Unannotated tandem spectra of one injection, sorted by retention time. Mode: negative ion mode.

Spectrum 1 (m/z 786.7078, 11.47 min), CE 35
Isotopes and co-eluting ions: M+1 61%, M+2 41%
101.9319 : 24 / 117.9839 : 28 / 143.0924 : 35 / 174.9547 : 100 / 179.8240 : 38 / 212.1902 : 41 /
242.9427 : 74 / 480.3791 : 46 / 749.9194 : 53 / 750.7276 : 73 / 786.7115 : 77

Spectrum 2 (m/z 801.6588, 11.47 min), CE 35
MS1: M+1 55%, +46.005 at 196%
123.1292 : 61 / 125.0791 : 60 / 182.8947 : 81 / 255.7598 : 82 / 379.1542 : 100 / 413.2088 : 100 /
707.4965 : 94

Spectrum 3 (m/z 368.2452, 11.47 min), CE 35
97.8766 : 36 / 156.9976 : 32 / 224.0762 : 55 / 241.0720 : 33 / 272.1633 : 31 / 296.0964 : 52 /
320.9572 : 36 / 324.0914 : 100

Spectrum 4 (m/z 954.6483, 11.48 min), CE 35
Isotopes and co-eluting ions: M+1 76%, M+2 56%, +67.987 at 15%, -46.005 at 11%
235.0991 : 7 / 238.2316 : 6 / 393.1746 : 7 / 466.2568 : 7 / 491.0337 : 7 / 539.7026 : 8 /
550.4636 : 7 / 579.0728 : 7 / 699.8366 : 7 / 735.4225 : 8 / 778.5435 : 34 / 820.5820 : 16 /
910.2570 : 7 / 910.6449 : 100

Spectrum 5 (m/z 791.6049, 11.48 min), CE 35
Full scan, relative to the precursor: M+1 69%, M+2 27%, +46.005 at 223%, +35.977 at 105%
107.8952 : 6 / 115.1529 : 5 / 120.1340 : 5 / 144.1029 : 7 / 240.0437 : 10 / 281.2924 : 9 /
363.0953 : 10 / 468.9743 : 10 / 499.2699 : 8 / 627.5173 : 39 / 655.5493 : 100 / 699.5581 : 12 /
729.5673 : 10 / 745.6007 : 64

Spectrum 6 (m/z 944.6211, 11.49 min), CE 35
108.9209 : 51 / 122.9776 : 48 / 138.0727 : 54 / 266.2088 : 68 / 272.3124 : 66 / 385.6992 : 78 /
449.9710 : 69 / 552.4122 : 81 / 590.0822 : 77 / 717.6855 : 81 / 759.3924 : 91 / 803.9551 : 92 /
823.7142 : 78 / 908.6445 : 100

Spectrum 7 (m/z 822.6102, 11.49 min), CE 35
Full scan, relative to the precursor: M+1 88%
128.8401 : 59 / 129.1531 : 56 / 261.1953 : 68 / 295.2352 : 72 / 301.9867 : 92 / 325.7284 : 75 /
328.8133 : 93 / 465.9959 : 75 / 611.1591 : 100

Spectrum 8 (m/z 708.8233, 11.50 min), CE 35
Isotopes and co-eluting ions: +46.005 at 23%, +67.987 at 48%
86.9002 : 29 / 91.0756 : 28 / 103.0386 : 29 / 164.9270 : 55 / 174.9563 : 100 / 238.8946 : 31 /
242.9434 : 62 / 300.9015 : 47

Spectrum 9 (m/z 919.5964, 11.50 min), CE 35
100.9326 : 5 / 158.9743 : 4 / 609.5065 : 4 / 741.6041 : 100 / 873.7002 : 34

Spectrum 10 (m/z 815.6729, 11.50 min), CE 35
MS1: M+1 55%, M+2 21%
96.9341 : 9 / 128.8509 : 12 / 139.1611 : 16 / 185.9829 : 17 / 241.2157 : 100 / 266.9598 : 17 /
281.0992 : 19 / 557.6031 : 19 / 776.2985 : 20 / 778.0772 : 20

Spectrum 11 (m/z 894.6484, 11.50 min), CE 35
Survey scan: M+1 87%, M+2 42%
123.1326 : 63 / 152.0543 : 71 / 184.9267 : 82 / 217.9757 : 78 / 242.9852 : 79 / 283.9525 : 68 /
368.7782 : 82 / 395.4598 : 74 / 529.1188 : 93 / 543.2275 : 100 / 554.7837 : 86 / 795.7925 : 89 /
833.4313 : 89 / 848.6065 : 99

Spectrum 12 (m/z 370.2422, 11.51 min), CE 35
68.9951 : 100 / 112.9849 : 88 / 121.0107 : 38 / 135.9896 : 45 / 297.0502 : 44 / 303.9641 : 46

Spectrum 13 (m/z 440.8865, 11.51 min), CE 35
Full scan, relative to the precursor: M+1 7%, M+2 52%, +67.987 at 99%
66.9652 : 4 / 88.9200 : 5 / 109.9454 : 5 / 146.9603 : 33 / 151.1783 : 5 / 174.9550 : 100 /
276.2673 : 5 / 304.9123 : 89 / 411.2492 : 5

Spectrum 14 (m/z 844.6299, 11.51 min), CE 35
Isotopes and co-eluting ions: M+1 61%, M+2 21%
96.9089 : 34 / 117.9576 : 48 / 129.1104 : 52 / 152.8593 : 54 / 153.0667 : 50 / 159.8028 : 51 /
253.1912 : 65 / 307.2726 : 65 / 370.2740 : 72 / 594.5243 : 83 / 627.5178 : 100 / 724.1947 : 81 /
759.6134 : 72

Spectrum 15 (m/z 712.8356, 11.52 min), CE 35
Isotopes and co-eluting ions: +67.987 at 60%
88.9986 : 13 / 94.9806 : 14 / 174.9563 : 58 / 269.3391 : 14 / 289.8353 : 12 / 298.3506 : 12 /
304.9142 : 100 / 372.9007 : 19 / 440.8898 : 29 / 469.9594 : 12 / 544.8123 : 13 / 652.1006 : 13 /
665.9775 : 15 / 667.7426 : 13

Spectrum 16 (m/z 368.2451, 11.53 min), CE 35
61.9629 : 41 / 63.9998 : 38 / 73.9955 : 36 / 171.1819 : 47 / 223.8591 : 46 / 224.0757 : 100 /
231.9314 : 41 / 237.2986 : 45 / 250.7814 : 38 / 251.9988 : 35 / 296.0965 : 69 / 318.2111 : 42 /
324.0916 : 80 / 353.1429 : 35

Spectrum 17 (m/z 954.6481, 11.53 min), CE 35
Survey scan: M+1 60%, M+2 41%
101.0744 : 4 / 203.7983 : 3 / 327.3578 : 4 / 407.7483 : 3 / 517.5521 : 3 / 776.5428 : 4 /
777.5418 : 35 / 802.5760 : 4 / 819.5817 : 20 / 831.6524 : 4 / 891.6265 : 5 / 909.6451 : 100

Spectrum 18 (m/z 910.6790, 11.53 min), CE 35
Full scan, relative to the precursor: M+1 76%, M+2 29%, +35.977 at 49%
110.0219 : 51 / 113.9338 : 56 / 137.9615 : 74 / 160.1633 : 68 / 162.0564 : 70 / 244.2879 : 81 /
660.0583 : 99 / 826.7310 : 100

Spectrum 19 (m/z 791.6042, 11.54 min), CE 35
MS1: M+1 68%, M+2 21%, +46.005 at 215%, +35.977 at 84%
87.0418 : 4 / 95.0321 : 4 / 123.1031 : 10 / 304.9284 : 9 / 394.9969 : 11 / 543.8480 : 10 /
545.3735 : 8 / 627.5179 : 32 / 655.5486 : 100 / 699.5593 : 11 / 709.8665 : 9 / 729.5716 : 10 /
745.3945 : 11 / 745.5997 : 80

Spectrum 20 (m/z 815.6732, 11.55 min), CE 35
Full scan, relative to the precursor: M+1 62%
128.9052 : 44 / 163.9648 : 45 / 187.0571 : 58 / 194.1456 : 55 / 219.7988 : 52 / 222.7927 : 55 /
241.2153 : 100 / 281.2490 : 65 / 297.8893 : 63 / 359.2450 : 76

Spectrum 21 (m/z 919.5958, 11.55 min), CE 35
100.9329 : 4 / 158.9745 : 4 / 609.5071 : 4 / 741.6042 : 100 / 873.6999 : 38

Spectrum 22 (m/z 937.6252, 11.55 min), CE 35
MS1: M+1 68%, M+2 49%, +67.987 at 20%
140.0269 : 5 / 142.1640 : 5 / 143.8266 : 5 / 161.7976 : 7 / 167.8504 : 7 / 200.2535 : 7 /
263.0044 : 7 / 402.8635 : 7 / 433.7320 : 8 / 749.0818 : 10 / 759.5162 : 9 / 785.6832 : 9 /
829.6953 : 9 / 892.6208 : 100

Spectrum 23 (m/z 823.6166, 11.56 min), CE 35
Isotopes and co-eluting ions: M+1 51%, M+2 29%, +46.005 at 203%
88.0897 : 10 / 130.9204 : 13 / 176.2172 : 16 / 197.8009 : 19 / 237.0139 : 19 / 311.1176 : 17 /
312.9943 : 17 / 387.2627 : 20 / 448.9372 : 21 / 627.4038 : 17 / 702.1852 : 19 / 742.6409 : 22 /
759.5222 : 38 / 777.5346 : 100

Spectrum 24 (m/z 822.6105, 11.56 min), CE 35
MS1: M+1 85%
145.9075 : 44 / 200.8993 : 45 / 214.1839 : 59 / 647.6069 : 67 / 776.7429 : 100

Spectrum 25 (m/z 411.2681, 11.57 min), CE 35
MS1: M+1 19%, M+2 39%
65.9424 : 35 / 78.9183 : 100 / 84.9533 : 36 / 100.9429 : 31 / 143.9788 : 32 / 220.8335 : 35 /
330.6635 : 43 / 357.3783 : 35

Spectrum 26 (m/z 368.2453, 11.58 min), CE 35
64.0636 : 28 / 72.9867 : 26 / 96.9718 : 26 / 207.1495 : 26 / 224.0758 : 54 / 296.0968 : 33 /
324.0908 : 100

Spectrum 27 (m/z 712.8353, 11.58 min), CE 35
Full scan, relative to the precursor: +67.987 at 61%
96.1168 : 20 / 112.9042 : 19 / 174.9562 : 83 / 221.8956 : 18 / 268.0965 : 19 / 289.2988 : 23 /
291.7310 : 20 / 304.9141 : 100 / 337.8916 : 20 / 372.9007 : 39 / 440.8880 : 40 / 653.5966 : 20

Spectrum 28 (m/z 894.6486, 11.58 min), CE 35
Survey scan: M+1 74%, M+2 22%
114.9430 : 13 / 116.9735 : 10 / 137.8830 : 13 / 200.8324 : 18 / 269.2293 : 19 / 523.3796 : 22 /
607.3525 : 19 / 849.5743 : 100

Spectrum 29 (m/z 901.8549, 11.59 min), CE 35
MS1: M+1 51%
105.8515 : 11 / 112.9852 : 13 / 149.0902 : 16 / 367.3563 : 41 / 471.8624 : 20 / 533.4910 : 43 /
557.6928 : 19 / 561.5215 : 23 / 901.8552 : 100

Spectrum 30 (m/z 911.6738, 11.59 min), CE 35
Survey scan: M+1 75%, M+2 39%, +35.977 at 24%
328.2772 : 9 / 359.8419 : 8 / 454.3309 : 9 / 501.9690 : 8 / 569.3220 : 9 / 639.2364 : 9 /
641.9491 : 8 / 696.6615 : 8 / 745.4977 : 9 / 749.2672 : 8 / 776.5485 : 22 / 866.5953 : 100 /
899.3558 : 8 / 909.2346 : 8

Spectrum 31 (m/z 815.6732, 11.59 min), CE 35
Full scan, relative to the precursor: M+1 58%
114.0761 : 47 / 116.0921 : 38 / 148.1109 : 73 / 169.8089 : 62 / 180.1842 : 61 / 241.2160 : 100 /
344.0997 : 73 / 479.7210 : 86 / 689.4626 : 93

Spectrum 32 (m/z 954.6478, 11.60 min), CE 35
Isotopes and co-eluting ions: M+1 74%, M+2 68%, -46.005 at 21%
274.0467 : 9 / 555.3904 : 10 / 569.2487 : 9 / 628.3146 : 10 / 750.6390 : 10 / 764.6855 : 9 /
772.4534 : 9 / 776.5499 : 9 / 778.5428 : 36 / 800.1345 : 10 / 820.5831 : 30 / 876.5998 : 10 /
892.6282 : 10 / 910.6440 : 100

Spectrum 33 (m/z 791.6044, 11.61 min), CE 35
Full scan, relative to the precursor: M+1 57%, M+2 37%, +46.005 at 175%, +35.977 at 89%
103.9755 : 5 / 113.8788 : 5 / 130.1063 : 6 / 280.6996 : 10 / 627.5175 : 34 / 655.5490 : 100 /
699.5610 : 12 / 745.3989 : 16 / 745.5979 : 72

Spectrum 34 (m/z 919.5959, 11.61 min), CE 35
100.9328 : 3 / 609.5078 : 5 / 627.5182 : 4 / 741.6042 : 100 / 873.6996 : 35

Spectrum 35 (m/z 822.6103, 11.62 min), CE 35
120.8552 : 67 / 156.1777 : 73 / 165.8934 : 81 / 195.9795 : 80 / 221.0358 : 79 / 343.3119 : 88 /
420.7603 : 100

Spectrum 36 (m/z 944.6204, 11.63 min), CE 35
112.8880 : 42 / 120.9970 : 52 / 121.8369 : 55 / 201.1465 : 66 / 395.2162 : 69 / 448.2225 : 75 /
637.8654 : 88 / 826.6067 : 100

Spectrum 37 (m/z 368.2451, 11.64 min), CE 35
105.9526 : 35 / 148.0013 : 38 / 224.0759 : 100 / 296.0977 : 71 / 324.0912 : 87

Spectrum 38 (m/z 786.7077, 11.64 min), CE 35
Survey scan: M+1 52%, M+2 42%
94.0295 : 30 / 119.0667 : 37 / 121.0185 : 36 / 135.8542 : 43 / 150.1786 : 58 / 174.9554 : 100 /
194.1934 : 55 / 208.7666 : 54 / 225.1483 : 51 / 455.0674 : 56 / 786.7011 : 73

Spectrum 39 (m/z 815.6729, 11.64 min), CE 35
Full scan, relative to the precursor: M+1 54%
90.0883 : 50 / 101.0241 : 57 / 131.0728 : 64 / 153.8494 : 66 / 208.9651 : 79 / 215.8449 : 73 /
377.9115 : 89 / 549.8674 : 91 / 552.2245 : 100 / 642.0801 : 99

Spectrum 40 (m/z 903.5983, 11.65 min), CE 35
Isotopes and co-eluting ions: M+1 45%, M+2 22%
112.9850 : 100 / 116.9278 : 27 / 137.1152 : 36 / 141.0151 : 39 / 143.1702 : 34 / 145.1610 : 35 /
298.2893 : 45 / 397.3051 : 52 / 493.3967 : 44 / 651.0110 : 50

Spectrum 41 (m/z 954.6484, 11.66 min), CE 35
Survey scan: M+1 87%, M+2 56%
101.0746 : 4 / 169.7997 : 4 / 281.3122 : 4 / 361.7072 : 4 / 722.7957 : 5 / 729.9404 : 4 /
730.2432 : 5 / 776.5475 : 5 / 777.5410 : 36 / 782.2843 : 5 / 802.5738 : 5 / 819.5797 : 28 /
891.6234 : 7 / 909.6456 : 100

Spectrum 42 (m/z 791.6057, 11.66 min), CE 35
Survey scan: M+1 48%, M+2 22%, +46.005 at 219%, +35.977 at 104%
109.9245 : 6 / 148.0314 : 7 / 171.1934 : 7 / 180.8013 : 7 / 232.1459 : 8 / 286.0066 : 9 /
326.9287 : 8 / 569.4807 : 9 / 627.5178 : 35 / 655.5495 : 100 / 699.5560 : 16 / 745.5986 : 66

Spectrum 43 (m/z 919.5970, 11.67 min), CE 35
609.5070 : 4 / 627.5181 : 3 / 741.6039 : 100 / 873.6998 : 41

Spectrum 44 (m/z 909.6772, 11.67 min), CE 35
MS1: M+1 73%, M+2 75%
97.1094 : 38 / 111.9407 : 49 / 148.8788 : 61 / 171.9390 : 64 / 173.1115 : 67 / 255.7231 : 75 /
553.0564 : 77 / 561.9499 : 82 / 726.1094 : 89 / 819.6687 : 85 / 825.9592 : 100 / 904.5344 : 84

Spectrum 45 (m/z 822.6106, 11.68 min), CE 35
98.0319 : 55 / 101.0989 : 54 / 111.1481 : 68 / 155.0156 : 89 / 220.1816 : 96 / 245.1983 : 90 /
287.8672 : 89 / 307.2495 : 82 / 325.1947 : 98 / 386.7530 : 89 / 417.9926 : 99 / 459.2079 : 90 /
664.7646 : 100

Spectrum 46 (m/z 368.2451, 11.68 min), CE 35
61.0346 : 31 / 199.0446 : 43 / 224.0759 : 75 / 240.0589 : 30 / 296.0971 : 64 / 324.0916 : 100 /
350.4259 : 28 / 353.7458 : 29

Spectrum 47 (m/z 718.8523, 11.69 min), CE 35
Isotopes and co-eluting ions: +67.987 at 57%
171.1752 : 18 / 173.0655 : 17 / 174.9563 : 100 / 188.0132 : 18 / 242.9431 : 32 / 310.9301 : 23 /
328.1475 : 19 / 378.9185 : 31 / 532.1653 : 20 / 672.3654 : 23 / 689.2990 : 21

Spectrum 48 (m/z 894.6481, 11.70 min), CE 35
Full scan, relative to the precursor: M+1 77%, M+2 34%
95.9232 : 50 / 142.0511 : 74 / 167.0372 : 69 / 189.8452 : 74 / 228.7982 : 79 / 373.8959 : 92 /
545.9954 : 100

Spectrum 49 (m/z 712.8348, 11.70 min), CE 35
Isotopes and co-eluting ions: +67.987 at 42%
174.9562 : 91 / 179.9033 : 23 / 265.1509 : 25 / 304.9145 : 100 / 362.6633 : 21 / 372.9007 : 40 /
440.8891 : 33 / 514.9439 : 22 / 652.1194 : 25

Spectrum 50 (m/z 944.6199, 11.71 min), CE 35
101.9946 : 44 / 110.1286 : 48 / 112.9846 : 57 / 133.1094 : 64 / 138.0128 : 69 / 159.1237 : 68 /
177.8512 : 72 / 516.9003 : 84 / 537.2196 : 85 / 633.3962 : 90 / 908.6487 : 100 / 920.5910 : 82

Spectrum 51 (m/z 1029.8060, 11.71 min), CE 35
114.8721 : 7 / 148.8850 : 9 / 164.9998 : 8 / 226.9202 : 9 / 274.8098 : 11 / 331.2540 : 11 /
507.0254 : 11 / 509.9328 : 11 / 769.6683 : 100 / 797.6656 : 36 / 924.0965 : 12 / 983.8215 : 13

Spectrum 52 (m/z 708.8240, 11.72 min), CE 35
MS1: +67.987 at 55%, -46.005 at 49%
126.8569 : 39 / 164.9272 : 62 / 174.2003 : 41 / 174.9474 : 46 / 174.9559 : 97 / 232.9153 : 40 /
368.8893 : 100 / 403.2340 : 51 / 533.6672 : 40 / 641.5015 : 42

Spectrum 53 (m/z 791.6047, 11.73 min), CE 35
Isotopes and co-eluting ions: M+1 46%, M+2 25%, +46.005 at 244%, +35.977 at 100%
98.8887 : 5 / 223.0210 : 7 / 255.0880 : 6 / 310.8669 : 7 / 370.1781 : 7 / 627.5184 : 18 /
655.5491 : 100 / 745.5994 : 52

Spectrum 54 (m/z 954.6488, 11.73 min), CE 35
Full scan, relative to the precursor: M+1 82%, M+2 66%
137.9212 : 4 / 171.0019 : 5 / 191.9525 : 5 / 224.1111 : 4 / 228.8885 : 5 / 262.1634 : 5 /
314.8304 : 5 / 443.0770 : 5 / 650.4501 : 5 / 685.8658 : 5 / 777.5430 : 39 / 817.7405 : 4 /
819.5809 : 23 / 909.6450 : 100

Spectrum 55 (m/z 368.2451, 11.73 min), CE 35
80.9953 : 27 / 173.0572 : 28 / 183.0497 : 36 / 204.1112 : 29 / 224.0760 : 57 / 296.0970 : 35 /
324.0913 : 100

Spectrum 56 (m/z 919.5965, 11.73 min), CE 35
100.9327 : 3 / 609.5092 : 3 / 741.6038 : 100 / 873.6996 : 38

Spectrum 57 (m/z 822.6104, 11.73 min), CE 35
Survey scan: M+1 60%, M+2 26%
110.8845 : 53 / 162.1271 : 69 / 181.0247 : 78 / 223.0979 : 94 / 529.3636 : 87 / 769.9120 : 100 /
789.6358 : 96

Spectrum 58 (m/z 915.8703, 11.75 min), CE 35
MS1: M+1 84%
142.9757 : 5 / 151.0171 : 5 / 227.1288 : 7 / 233.1458 : 7 / 256.1087 : 6 / 285.8527 : 6 /
294.7998 : 6 / 367.3557 : 32 / 406.9447 : 7 / 547.5066 : 31 / 717.4265 : 7 / 853.8678 : 12 /
869.5997 : 11 / 915.8695 : 100

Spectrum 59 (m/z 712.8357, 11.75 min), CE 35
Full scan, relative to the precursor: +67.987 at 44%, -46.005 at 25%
85.0589 : 14 / 94.9694 : 16 / 174.9563 : 57 / 304.9146 : 100 / 372.9016 : 32 / 440.8895 : 19 /
541.1643 : 15 / 576.3307 : 16

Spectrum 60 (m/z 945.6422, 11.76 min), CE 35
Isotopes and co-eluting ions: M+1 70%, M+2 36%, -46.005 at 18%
112.9848 : 100 / 187.0359 : 34 / 209.8002 : 32 / 235.9226 : 33 / 238.0163 : 34 / 284.8312 : 33 /
302.7999 : 31 / 332.2565 : 34 / 360.3710 : 31 / 369.8231 : 31 / 381.8219 : 33 / 524.1703 : 32 /
641.9039 : 32 / 778.5329 : 41

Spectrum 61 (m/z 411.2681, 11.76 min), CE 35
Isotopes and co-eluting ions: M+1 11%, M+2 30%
78.9183 : 100 / 102.8917 : 40 / 118.8907 : 43 / 177.0918 : 47 / 247.8424 : 49 / 388.2018 : 52

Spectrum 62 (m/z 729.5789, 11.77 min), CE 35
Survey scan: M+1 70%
101.9058 : 5 / 110.1343 : 5 / 112.9853 : 6 / 183.9671 : 5 / 255.1708 : 4 / 318.9012 : 6 /
410.2039 : 5 / 600.4825 : 6 / 605.8287 : 6 / 729.5848 : 100

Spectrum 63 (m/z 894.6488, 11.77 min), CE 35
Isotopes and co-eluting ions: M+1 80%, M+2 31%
93.8578 : 41 / 99.0822 : 43 / 128.0604 : 64 / 130.8937 : 73 / 219.8720 : 91 / 227.0487 : 85 /
280.7962 : 80 / 407.1873 : 100 / 701.1600 : 99

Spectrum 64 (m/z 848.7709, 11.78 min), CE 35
111.1254 : 24 / 173.0788 : 24 / 211.8246 : 30 / 231.1355 : 28 / 304.9111 : 49 / 463.2332 : 31 /
482.8939 : 32 / 628.5217 : 36 / 670.5681 : 100 / 715.0815 : 33 / 742.6025 : 46 / 802.6635 : 95 /
836.7714 : 34 / 845.1791 : 41

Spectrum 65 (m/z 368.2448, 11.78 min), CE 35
111.9425 : 34 / 118.8847 : 36 / 123.0577 : 50 / 123.9783 : 34 / 198.8283 : 30 / 241.2289 : 35 /
296.0970 : 52 / 324.0913 : 100 / 343.0798 : 34

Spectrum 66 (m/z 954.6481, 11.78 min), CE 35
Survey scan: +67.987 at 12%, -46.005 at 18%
104.1172 : 6 / 120.9248 : 7 / 123.0245 : 5 / 123.0304 : 6 / 135.1360 : 6 / 155.9477 : 7 /
156.0143 : 7 / 230.2471 : 8 / 471.3951 : 10 / 777.5322 : 15 / 778.5399 : 38 / 820.5817 : 27 /
883.4404 : 10 / 910.6443 : 100

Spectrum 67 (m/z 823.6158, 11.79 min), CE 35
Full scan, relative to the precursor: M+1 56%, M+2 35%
90.0395 : 10 / 100.9046 : 11 / 103.9464 : 11 / 125.8489 : 13 / 139.9636 : 16 / 144.1813 : 17 /
160.1967 : 16 / 309.7856 : 20 / 402.0711 : 22 / 625.2336 : 24 / 777.5319 : 100

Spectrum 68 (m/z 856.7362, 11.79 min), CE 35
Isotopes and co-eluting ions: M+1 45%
97.1254 : 5 / 105.0533 : 6 / 112.9422 : 6 / 245.2026 : 8 / 282.2791 : 15 / 324.2883 : 18 /
610.5735 : 11 / 636.4788 : 10 / 807.3554 : 10 / 810.7308 : 100 / 823.0807 : 10

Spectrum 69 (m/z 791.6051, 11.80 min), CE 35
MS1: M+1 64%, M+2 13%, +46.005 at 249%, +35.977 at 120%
220.0820 : 11 / 269.7903 : 11 / 280.7452 : 11 / 284.0456 : 10 / 327.8437 : 12 / 333.9643 : 11 /
398.0137 : 10 / 474.7610 : 11 / 561.1827 : 10 / 627.5178 : 26 / 655.5484 : 100 / 699.5601 : 11 /
745.3995 : 15 / 745.5988 : 68

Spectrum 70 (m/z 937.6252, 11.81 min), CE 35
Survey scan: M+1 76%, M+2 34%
109.9999 : 6 / 122.1291 : 5 / 143.9358 : 6 / 153.9501 : 7 / 197.0462 : 7 / 243.1723 : 9 /
331.7414 : 9 / 337.1983 : 8 / 709.7628 : 10 / 760.5271 : 10 / 876.5911 : 11 / 892.6207 : 100

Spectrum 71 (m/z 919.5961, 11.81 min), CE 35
609.5053 : 3 / 741.6043 : 100 / 873.7003 : 35

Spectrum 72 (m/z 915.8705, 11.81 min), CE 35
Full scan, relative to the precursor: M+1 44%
210.9023 : 13 / 269.0146 : 15 / 314.3287 : 15 / 367.3557 : 29 / 378.0624 : 14 / 428.7610 : 13 /
514.7838 : 18 / 547.5087 : 23 / 570.1733 : 17 / 820.8994 : 15 / 853.8693 : 21 / 869.5937 : 18 /
894.2604 : 17 / 915.8707 : 100

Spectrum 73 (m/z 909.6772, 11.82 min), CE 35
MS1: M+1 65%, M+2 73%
99.0045 : 54 / 123.1413 : 96 / 141.8929 : 69 / 175.1983 : 77 / 317.7955 : 96 / 681.4491 : 100

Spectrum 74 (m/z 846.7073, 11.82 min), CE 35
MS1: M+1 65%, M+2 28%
95.0218 : 16 / 193.0399 : 32 / 219.2334 : 32 / 249.9536 : 33 / 292.7078 : 35 / 304.1104 : 31 /
846.7059 : 100

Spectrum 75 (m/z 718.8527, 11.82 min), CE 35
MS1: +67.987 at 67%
98.9749 : 18 / 117.1123 : 16 / 129.9973 : 21 / 154.1840 : 20 / 174.9562 : 100 / 234.9946 : 21 /
242.9437 : 69 / 310.9297 : 29 / 460.0583 : 19 / 659.6287 : 20 / 672.3599 : 29

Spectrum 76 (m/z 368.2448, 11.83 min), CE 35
76.8733 : 44 / 79.8889 : 38 / 82.9945 : 40 / 84.9320 : 36 / 91.9031 : 43 / 91.9944 : 35 /
116.0997 : 51 / 126.9322 : 44 / 156.9976 : 38 / 199.0440 : 45 / 224.0754 : 100 / 296.0967 : 91 /
305.9602 : 47 / 324.0920 : 99

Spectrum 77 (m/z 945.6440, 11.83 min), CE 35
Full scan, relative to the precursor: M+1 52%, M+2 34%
97.1322 : 17 / 103.8533 : 16 / 109.9475 : 19 / 112.9848 : 100 / 147.0921 : 28 / 162.9572 : 24 /
183.1910 : 31 / 214.7944 : 26 / 504.1630 : 32 / 587.5619 : 36 / 647.0336 : 30 / 689.5587 : 38 /
692.1963 : 30 / 823.7479 : 35

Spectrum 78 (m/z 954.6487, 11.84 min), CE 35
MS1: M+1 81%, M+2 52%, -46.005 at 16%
171.0079 : 3 / 204.2615 : 3 / 230.2582 : 4 / 266.1673 : 4 / 475.1409 : 4 / 600.2849 : 4 /
701.3806 : 4 / 774.6946 : 4 / 777.5402 : 34 / 819.5811 : 22 / 824.0036 : 3 / 891.6254 : 8 /
908.8142 : 4 / 909.6460 : 100

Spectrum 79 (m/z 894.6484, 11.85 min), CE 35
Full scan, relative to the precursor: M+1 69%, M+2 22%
93.9747 : 39 / 103.0687 : 51 / 132.9960 : 61 / 138.0815 : 58 / 144.8981 : 70 / 214.8045 : 64 /
240.7656 : 72 / 514.7637 : 98 / 568.8929 : 85 / 582.4073 : 84 / 674.4759 : 78 / 681.6985 : 100

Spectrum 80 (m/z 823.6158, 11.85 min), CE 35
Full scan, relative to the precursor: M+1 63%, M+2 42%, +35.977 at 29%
151.8540 : 23 / 153.8978 : 24 / 229.8875 : 28 / 333.8664 : 27 / 339.0383 : 27 / 690.6121 : 33 /
777.5342 : 100

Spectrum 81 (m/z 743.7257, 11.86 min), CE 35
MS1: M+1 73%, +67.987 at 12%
128.0113 : 6 / 141.1113 : 6 / 180.8812 : 7 / 199.0220 : 8 / 227.2002 : 14 / 255.1529 : 8 /
255.2315 : 25 / 288.1968 : 7 / 341.2437 : 8 / 418.3982 : 9 / 591.9111 : 8 / 743.7260 : 100

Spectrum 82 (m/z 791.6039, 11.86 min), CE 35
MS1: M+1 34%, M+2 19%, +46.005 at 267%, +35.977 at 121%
108.9866 : 8 / 123.1041 : 9 / 157.9638 : 11 / 177.8711 : 12 / 257.1761 : 13 / 469.8278 : 16 /
627.5191 : 58 / 655.5488 : 100 / 680.4782 : 14 / 745.5990 : 64

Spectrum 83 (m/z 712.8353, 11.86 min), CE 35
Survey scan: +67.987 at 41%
174.9562 : 50 / 216.2201 : 15 / 218.7601 : 16 / 260.0591 : 16 / 304.1485 : 16 / 304.9145 : 100 /
372.9005 : 44

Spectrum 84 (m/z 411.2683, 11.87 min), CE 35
78.9183 : 15 / 85.3449 : 11 / 103.4233 : 10 / 104.0995 : 11 / 108.5251 : 11 / 137.2990 : 9 /
154.5431 : 11 / 159.0325 : 10 / 173.3995 : 31 / 173.4089 : 100

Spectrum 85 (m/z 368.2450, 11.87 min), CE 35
92.8570 : 25 / 181.0328 : 24 / 199.0442 : 24 / 224.0757 : 53 / 253.7636 : 24 / 264.0337 : 22 /
303.9889 : 24 / 324.0914 : 100

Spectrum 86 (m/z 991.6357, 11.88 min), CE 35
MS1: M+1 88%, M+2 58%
100.9329 : 87 / 115.9563 : 56 / 118.8780 : 41 / 121.9727 : 44 / 136.0586 : 57 / 153.8640 : 52 /
158.9749 : 100 / 183.0970 : 66 / 185.8133 : 69 / 195.2061 : 60 / 271.1296 : 65 / 435.2253 : 64 /
945.7823 : 75

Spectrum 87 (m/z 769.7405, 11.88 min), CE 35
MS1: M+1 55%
94.0961 : 9 / 113.8871 : 12 / 128.9043 : 12 / 161.8604 : 15 / 173.8802 : 16 / 199.1695 : 32 /
227.2000 : 32 / 247.9951 : 19 / 255.2311 : 19 / 260.0663 : 19 / 276.7252 : 17 / 319.8079 : 20 /
703.0203 : 19 / 769.7411 : 100

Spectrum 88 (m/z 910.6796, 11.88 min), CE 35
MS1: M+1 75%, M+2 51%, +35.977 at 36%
93.9565 : 36 / 104.9220 : 49 / 105.0429 : 46 / 114.1103 : 61 / 123.1604 : 63 / 234.1747 : 85 /
345.7521 : 100 / 663.6690 : 83 / 844.9576 : 98 / 904.6942 : 81

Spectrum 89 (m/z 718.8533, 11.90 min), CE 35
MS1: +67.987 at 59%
82.9776 : 20 / 92.0601 : 19 / 99.1117 : 20 / 174.9564 : 100 / 177.0343 : 18 / 242.9434 : 35 /
337.2529 : 19 / 378.9187 : 37 / 506.7194 : 19 / 528.9116 : 18 / 577.9825 : 17 / 601.6541 : 22 /
672.3608 : 37

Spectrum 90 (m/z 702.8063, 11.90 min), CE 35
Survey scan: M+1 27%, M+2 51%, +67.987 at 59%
114.0080 : 55 / 174.9564 : 74 / 294.8846 : 80 / 304.9140 : 100 / 362.8742 : 44 / 382.1839 : 41 /
397.0495 : 53 / 593.1009 : 49 / 629.6072 : 55

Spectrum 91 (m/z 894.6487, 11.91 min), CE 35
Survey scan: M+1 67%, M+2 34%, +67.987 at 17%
100.0617 : 43 / 109.8886 : 52 / 135.1116 : 53 / 217.2463 : 75 / 225.9452 : 76 / 237.9536 : 69 /
305.3391 : 81 / 750.9160 : 100

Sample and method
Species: Homo sapiens
Mass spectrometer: Obitrap ID-X Tribrid
This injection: material: tibial bone; time: 834 days post-mortem; method: HILIC, negative ESI, metabolomics; decomposition stage: Skeletonised; clinical group: deceased body donor
Dataset: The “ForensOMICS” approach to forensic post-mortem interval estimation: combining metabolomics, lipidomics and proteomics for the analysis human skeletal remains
